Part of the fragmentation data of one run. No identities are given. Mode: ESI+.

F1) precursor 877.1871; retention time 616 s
578.5090 = 10000
577.5053 = 9506
859.7479 = 7436
602.5123 = 7098
579.5157 = 6687
603.5145 = 5092
601.5068 = 4992
576.5020 = 4870
575.4943 = 2095
600.5046 = 1813
580.5262 = 1183
604.5277 = 1077
605.5298 = 857
574.4890 = 714
581.5286 = 690
841.7544 = 685
599.4986 = 425
264.2390 = 336

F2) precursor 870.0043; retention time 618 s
782.5687 = 10000
572.5764 = 6740
570.5521 = 2495
599.5065 = 1548
589.5270 = 1256
549.4814 = 1213
603.5345 = 1177
561.4658 = 1090
852.7939 = 1063
768.5638 = 956
575.4976 = 689
250.2517 = 682
184.0739 = 611
598.5831 = 610
537.4872 = 533
852.8258 = 504
782.5242 = 482
768.5951 = 478

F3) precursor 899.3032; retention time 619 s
601.5146 = 10000
599.4997 = 8481
881.7543 = 3459
603.5308 = 2615
625.5148 = 564
575.5012 = 523
863.7433 = 472
597.4850 = 423
602.5218 = 363
263.2367 = 331
600.5044 = 309

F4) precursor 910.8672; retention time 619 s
589.5163 = 10000
892.8428 = 7005
893.7499 = 5053
577.5164 = 3601
611.5003 = 2949
613.5162 = 2609
623.5009 = 2457
637.5133 = 2047
591.5305 = 1865
630.6143 = 1526
612.6040 = 1505
563.4998 = 1424
625.5159 = 1224
262.2522 = 861
287.2368 = 802
601.5161 = 711
339.2892 = 665
628.6016 = 601

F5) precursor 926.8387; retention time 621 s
909.7758 = 10000
627.5233 = 6442
629.5376 = 5816
626.5193 = 4493
628.5347 = 4255
603.5245 = 3526
602.5191 = 3450
601.5125 = 2222
653.5374 = 2215
652.5361 = 1745
577.5092 = 1594
576.5052 = 1475
625.5150 = 1353
579.5217 = 1168
891.7650 = 1084
578.5189 = 1069
600.5046 = 1066
631.5570 = 1026

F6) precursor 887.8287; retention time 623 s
590.5201 = 10000
600.5041 = 5711
589.5166 = 5369
870.7557 = 4715
588.5026 = 3960
602.5197 = 3201
599.5004 = 3157
587.5001 = 2070
601.5155 = 1845
592.5316 = 1121
869.8489 = 727
591.5339 = 556
614.5200 = 513
852.7471 = 438
604.5394 = 379
576.5009 = 356
263.2365 = 317

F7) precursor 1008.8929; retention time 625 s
1008.8871 = 10000
102.1288 = 3970
874.7782 = 259
848.7769 = 170
60.0846 = 131

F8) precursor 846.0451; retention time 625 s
758.5703 = 10000
546.5584 = 2456
828.8200 = 2344
184.0725 = 1541
548.5773 = 1538
828.7932 = 567
828.8514 = 491
566.5850 = 469
518.5415 = 449
744.5945 = 430
548.5555 = 400
252.2695 = 375

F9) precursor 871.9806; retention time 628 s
572.5796 = 10000
784.5767 = 7815
574.5858 = 4402
600.5013 = 4192
854.8388 = 3992
574.4913 = 3494
600.6052 = 2673
184.0698 = 2367
573.4892 = 1979
576.4954 = 1598
574.6166 = 1376
577.5572 = 1324
250.2504 = 1307
598.4868 = 1180
597.4711 = 1178
252.2693 = 1057
854.7099 = 1007
576.5920 = 992

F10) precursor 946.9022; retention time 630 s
88.1134 = 10000
102.1289 = 3192
89.1160 = 1986
929.8651 = 535

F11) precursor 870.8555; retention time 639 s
870.8589 = 10000
264.2671 = 3042
614.6220 = 2808
783.5615 = 1932
599.4860 = 643
575.4888 = 467
573.4796 = 419
184.0753 = 356
853.7298 = 341
549.5243 = 274
575.5135 = 222
369.3463 = 168
597.4814 = 143
588.6005 = 142

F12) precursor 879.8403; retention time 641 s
579.5251 = 10000
580.5282 = 6923
605.5399 = 6406
578.5199 = 5346
606.5433 = 5332
604.5365 = 3237
577.5153 = 2354
581.5438 = 1102
582.5432 = 707
603.5278 = 657
576.5067 = 635
862.7835 = 605
369.3532 = 437
550.4863 = 406
608.5639 = 318

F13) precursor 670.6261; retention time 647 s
371.3564 = 10000
372.3599 = 7617
370.3551 = 5566
670.6234 = 5103
373.3630 = 2313
369.3510 = 1943
175.1516 = 738
163.1383 = 627
148.1218 = 389
218.1991 = 330
147.1168 = 325
217.1868 = 307
161.1292 = 302

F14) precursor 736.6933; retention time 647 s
88.1139 = 10000
736.6879 = 8301
719.5928 = 2339
611.2454 = 1461
701.5908 = 978
88.0765 = 901
449.2973 = 877
701.5686 = 861
179.0020 = 435
194.9913 = 392
369.3461 = 341

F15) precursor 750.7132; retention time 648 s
102.1281 = 10000
88.1133 = 6641
369.3491 = 3432
319.2041 = 2183
750.7147 = 2060
370.3531 = 1447
382.1920 = 1287
361.2718 = 1116
320.2000 = 841
359.2689 = 535
382.1762 = 368

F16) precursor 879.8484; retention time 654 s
606.5517 = 10000
578.5208 = 8365
580.5347 = 8112
579.5329 = 5656
577.5157 = 4881
605.5479 = 4835

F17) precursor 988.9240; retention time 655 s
988.9158 = 10000
102.1289 = 2350
643.5970 = 796
971.8459 = 568
971.7254 = 507
88.1126 = 455
971.6978 = 452
641.5603 = 427
669.6070 = 365
639.5789 = 327
579.5289 = 264
970.8831 = 220
641.5947 = 219
928.7283 = 203
971.8189 = 183
691.5881 = 155
871.7543 = 139
667.5885 = 132

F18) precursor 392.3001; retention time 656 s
149.0232 = 10000
150.0275 = 5415
167.0306 = 1185
271.9413 = 739
168.0386 = 687
280.1562 = 579
289.9468 = 549
279.1569 = 509

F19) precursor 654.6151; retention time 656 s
369.3445 = 10000
325.2288 = 1906
367.3362 = 1350
654.6143 = 1082
487.3682 = 622
149.1337 = 344

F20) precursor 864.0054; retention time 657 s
564.5396 = 10000
590.5555 = 8091
563.5367 = 4558
589.5554 = 4537
846.7905 = 3382
578.5193 = 2605
577.5098 = 756
577.5270 = 747
604.5312 = 545
561.5264 = 328

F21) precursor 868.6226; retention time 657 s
580.5345 = 10000
581.5358 = 4976
579.5322 = 3992

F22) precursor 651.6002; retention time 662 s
651.5988 = 10000
369.3494 = 6123
363.3163 = 2141
375.3254 = 1063
349.3146 = 586
81.0764 = 517
229.1890 = 475
165.1613 = 403
287.2871 = 398
215.1811 = 345
203.1840 = 335
363.3364 = 299
287.2692 = 266

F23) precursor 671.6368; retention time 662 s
371.3586 = 10000
370.3551 = 8730
372.3617 = 5264
671.6370 = 3870
369.3521 = 3645
149.1287 = 493
162.1366 = 457
147.1182 = 447
161.1315 = 424
203.1820 = 314

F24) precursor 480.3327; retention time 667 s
88.1137 = 10000
463.1413 = 3867
89.1191 = 3462
355.0656 = 1451
281.0583 = 1292
102.1277 = 1168
147.0324 = 934
297.0870 = 885
223.0650 = 383

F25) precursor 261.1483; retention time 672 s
98.9751 = 10000
99.9806 = 5225
159.9986 = 3777
159.0328 = 3115
227.1762 = 2078
140.0013 = 1768
158.9986 = 1521
222.8975 = 1372
142.0819 = 1096
249.9504 = 1089
243.1055 = 1075
222.7911 = 1029
178.0044 = 920
159.0171 = 869

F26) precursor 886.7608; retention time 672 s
886.7590 = 10000
165.0908 = 1615
429.3713 = 1298
458.3995 = 410
785.5884 = 62
205.1190 = 54

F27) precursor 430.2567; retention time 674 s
430.2553 = 10000
88.1134 = 8949
165.0931 = 4082
191.1063 = 1817
177.0869 = 1312
369.9492 = 632
248.8919 = 519

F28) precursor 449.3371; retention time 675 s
59.0624 = 10000
449.3336 = 6377
181.0168 = 911

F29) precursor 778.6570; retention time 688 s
743.6227 = 10000
778.6519 = 7778
761.6460 = 2412
491.3463 = 2317
473.3292 = 1694
221.0496 = 1215
761.6119 = 1141
237.0430 = 995
507.4278 = 578
473.3494 = 558
725.5992 = 461
255.0683 = 379
116.1436 = 369
239.0530 = 367
253.0380 = 363
731.5972 = 308
719.4780 = 306

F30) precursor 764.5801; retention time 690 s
764.5718 = 10000
579.5320 = 3440
102.1282 = 1076
623.5071 = 192
88.1142 = 135
685.2952 = 134
667.2635 = 107
747.4848 = 105

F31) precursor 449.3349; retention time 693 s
59.0626 = 10000
449.3338 = 6777
405.0396 = 895
303.0119 = 677
388.9932 = 439
328.9994 = 403
389.0224 = 329
210.9445 = 323
367.1448 = 320
347.9877 = 311
344.9850 = 310
344.9535 = 310

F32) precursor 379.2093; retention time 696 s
214.9557 = 10000
275.0072 = 5654
149.0229 = 4580
258.9745 = 3293
232.9774 = 3123
300.8810 = 2959
258.9658 = 2927
256.9650 = 2915
298.0120 = 2355
172.9410 = 2094
232.9655 = 2083
258.9569 = 2012
272.9677 = 1879
342.9447 = 1685
334.9310 = 1664
318.8949 = 1624
196.9438 = 1595
304.9029 = 1588

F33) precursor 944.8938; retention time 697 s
944.8918 = 10000
647.6298 = 8130
645.6164 = 7695
927.8746 = 2476
671.6401 = 1884
601.5065 = 1151
369.3506 = 996
601.5266 = 842
673.6480 = 828
671.5825 = 485
671.6204 = 469
621.6201 = 459
575.5021 = 412
671.5603 = 302

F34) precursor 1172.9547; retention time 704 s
1172.9553 = 10000
369.3506 = 2172
1155.9336 = 1482
787.5869 = 581
197.0786 = 264
769.5747 = 201
578.5118 = 185
161.1312 = 89
1156.0383 = 80
287.2639 = 76
455.3124 = 73

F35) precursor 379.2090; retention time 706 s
214.9527 = 10000
258.9618 = 4595
275.0094 = 3157
256.9736 = 2798
258.9872 = 2554
300.8850 = 2201
318.9556 = 1982
258.9455 = 1787
276.9669 = 1320
256.9605 = 1271
297.0067 = 1094
259.9383 = 1023
232.9473 = 969
149.0186 = 968
218.9683 = 939
71.0884 = 803
102.1264 = 801
172.9424 = 626

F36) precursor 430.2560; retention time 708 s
88.1137 = 10000
165.0860 = 2666
370.1024 = 2129
279.1157 = 1849
102.1325 = 1608
350.3293 = 1554
119.0467 = 1208
239.8913 = 1071
369.9598 = 532
128.9543 = 314

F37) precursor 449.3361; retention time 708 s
59.0633 = 10000
449.3374 = 9370
287.0477 = 1362
149.0284 = 1104
317.1154 = 716
302.9491 = 699
407.0331 = 608
404.9941 = 607
318.9892 = 538
304.9902 = 526
102.1273 = 457
388.9429 = 396
389.1016 = 396
343.2216 = 372

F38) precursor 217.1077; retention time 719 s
217.1057 = 10000
98.9759 = 5039
158.0114 = 2416
157.0170 = 1262
155.0692 = 1042
175.9845 = 905
173.0808 = 714
156.9820 = 505
116.9855 = 436
111.0453 = 424
133.9759 = 395
175.0268 = 369
115.9637 = 367
129.0661 = 282
135.0019 = 198
83.0494 = 198
175.9611 = 164

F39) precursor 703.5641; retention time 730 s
703.5619 = 10000
615.4715 = 2386
685.5502 = 1459
335.2187 = 584
184.0734 = 500
614.4691 = 417
632.4741 = 363
247.1300 = 349
317.2090 = 346
686.5570 = 343
563.4428 = 311
603.4740 = 144
585.4666 = 130
599.4375 = 82

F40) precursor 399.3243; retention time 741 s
399.3240 = 10000
338.9692 = 6455
256.9637 = 2095
381.3139 = 1649
356.9789 = 1385
274.9746 = 1004
339.1532 = 763
234.9034 = 562
299.1622 = 551
180.9765 = 386
173.0957 = 335
296.2997 = 274
301.1416 = 221

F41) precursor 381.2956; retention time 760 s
381.2988 = 10000
260.9555 = 2122
102.1291 = 1460
280.0967 = 1256
278.9680 = 940
103.1321 = 762
320.9484 = 672
88.1141 = 352
321.2098 = 269
320.8836 = 269
321.0214 = 202
262.9793 = 182
234.9927 = 173
321.0657 = 134

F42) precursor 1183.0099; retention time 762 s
1183.0133 = 10000
1165.9856 = 4453
431.3510 = 3843
899.6829 = 537
565.4227 = 426
749.6240 = 395
605.4526 = 333
415.3519 = 312
1083.9060 = 244
765.6085 = 218
563.4031 = 197

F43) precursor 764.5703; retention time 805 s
764.5674 = 10000
579.5314 = 3442
102.1281 = 1273

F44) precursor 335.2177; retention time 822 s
335.2191 = 10000
149.0233 = 7049
256.9659 = 2268
274.9778 = 684
205.0858 = 591
275.0043 = 521
214.9503 = 519
205.9216 = 451
98.9765 = 352
274.9394 = 261
215.0248 = 230
88.1132 = 221

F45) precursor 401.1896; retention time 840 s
401.1925 = 10000
341.0938 = 1027
289.0696 = 811
88.1121 = 646
296.9599 = 320
296.9494 = 274
280.9285 = 266
340.9743 = 245
340.9848 = 196
89.1217 = 150
59.0647 = 122
194.9968 = 74
98.9749 = 53

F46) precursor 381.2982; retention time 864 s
381.2981 = 10000
102.1280 = 1483
280.0967 = 1023
260.9578 = 878
278.9651 = 681
103.1317 = 593
279.0954 = 454
88.1136 = 446
172.9437 = 411
260.9724 = 307
320.9451 = 292
321.0188 = 268
320.9181 = 243
321.2152 = 195
364.2928 = 156
202.0493 = 154
320.9838 = 146
276.9473 = 136

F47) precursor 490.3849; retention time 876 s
371.2437 = 10000
490.3861 = 7388
100.1124 = 3931
88.1159 = 1392

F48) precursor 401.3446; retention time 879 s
401.3416 = 10000
88.1135 = 2522
289.0679 = 1428
341.0951 = 1071
383.3301 = 867
89.1162 = 634
280.9297 = 614
365.3206 = 467
59.0626 = 434
227.0591 = 391
340.9662 = 282
214.9527 = 269
301.1356 = 265
269.1027 = 251
296.9540 = 158
296.9694 = 158
105.0294 = 157
149.0218 = 149

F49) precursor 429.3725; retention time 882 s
383.3288 = 10000
369.1958 = 5016
88.1135 = 3782
429.3763 = 3527
371.1592 = 2186
102.1285 = 1834
165.0923 = 1750
327.0693 = 1436
368.9248 = 872
369.2226 = 654
368.9715 = 654
89.1152 = 482
103.1321 = 461
387.1996 = 447
341.0227 = 314

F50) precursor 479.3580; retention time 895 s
88.1134 = 10000
89.1167 = 2264

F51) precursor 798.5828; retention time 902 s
391.2838 = 10000
149.0231 = 2112
798.5878 = 1042
279.1584 = 826
167.0337 = 781
261.1484 = 424

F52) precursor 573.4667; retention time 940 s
573.4647 = 10000
59.0633 = 2637
182.1888 = 579
522.2968 = 413
413.2717 = 367
513.1848 = 307
183.1928 = 305
415.2803 = 276
513.2119 = 204
88.1133 = 127
412.3584 = 92

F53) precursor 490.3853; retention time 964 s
371.2423 = 10000
490.3825 = 5156
100.1128 = 4260
429.9420 = 1104
455.3282 = 852

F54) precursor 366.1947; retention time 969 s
279.0932 = 10000
88.1130 = 3411
201.0466 = 1390
366.1998 = 1356

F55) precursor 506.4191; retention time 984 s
116.1436 = 10000
506.4222 = 3352
88.1143 = 2477
102.1285 = 602

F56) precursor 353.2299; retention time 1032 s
353.2299 = 10000
232.9207 = 199
248.9473 = 118
292.9833 = 96
293.0602 = 80
149.0214 = 80
150.0302 = 68
88.1139 = 66
293.0699 = 64
256.9684 = 60

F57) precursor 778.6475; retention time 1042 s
743.6193 = 10000
778.6555 = 7593
761.6329 = 3235
491.3386 = 1832
473.3290 = 1635
221.0477 = 1251
237.0427 = 856
725.6130 = 627
253.0348 = 406
489.3199 = 366
479.3040 = 362
461.2910 = 339
116.1435 = 308

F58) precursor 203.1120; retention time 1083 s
101.0094 = 10000
82.9989 = 6821
143.0539 = 3977
203.1123 = 2451
161.0648 = 1888
119.0203 = 1801
143.0174 = 1613
185.1097 = 1202
161.0266 = 1151
125.0228 = 676
186.1145 = 634
168.0966 = 543
111.0068 = 441
102.9665 = 330
186.0785 = 317

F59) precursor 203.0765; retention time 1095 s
101.0090 = 10000
82.9995 = 6831
143.0547 = 4666
143.0159 = 2690
119.0215 = 2128
161.0311 = 1903
161.0649 = 857
203.0753 = 641
170.1103 = 587
102.0089 = 454
120.9376 = 330

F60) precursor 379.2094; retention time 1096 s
214.9542 = 10000
256.9639 = 3713
232.9632 = 1991
172.9441 = 1406
258.9668 = 986
275.0119 = 981
274.9762 = 875
149.0267 = 861
258.9419 = 848
276.9684 = 735
319.0083 = 637
196.9413 = 420
216.9501 = 420
198.9553 = 362
145.9068 = 344
337.0071 = 340
379.2073 = 333
154.9322 = 320

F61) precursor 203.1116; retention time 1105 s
101.0091 = 10000
82.9993 = 5815
143.0544 = 3989
119.0198 = 3408
143.0200 = 2522
161.0657 = 1923
203.1111 = 1202
143.0698 = 1032
111.0032 = 909
161.0305 = 754
162.0312 = 684
161.9656 = 586
83.9975 = 562
125.0250 = 471
142.9330 = 458
168.1101 = 447
123.0827 = 425
102.9691 = 389

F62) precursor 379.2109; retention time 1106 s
214.9541 = 10000
256.9636 = 2761
232.9642 = 1953
258.9574 = 1859
274.9747 = 1216
149.0245 = 1191
256.9976 = 1120
172.9424 = 1119
275.0090 = 1055
276.9579 = 714
196.9431 = 602
154.9322 = 594
319.0044 = 408
300.9885 = 384
276.9779 = 322

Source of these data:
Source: Homo sapiens
Material: plasma
Clinical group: control
Data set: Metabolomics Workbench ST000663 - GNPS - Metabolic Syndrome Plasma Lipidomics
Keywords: Metabolomics Workbench, ST000663, MS analysis
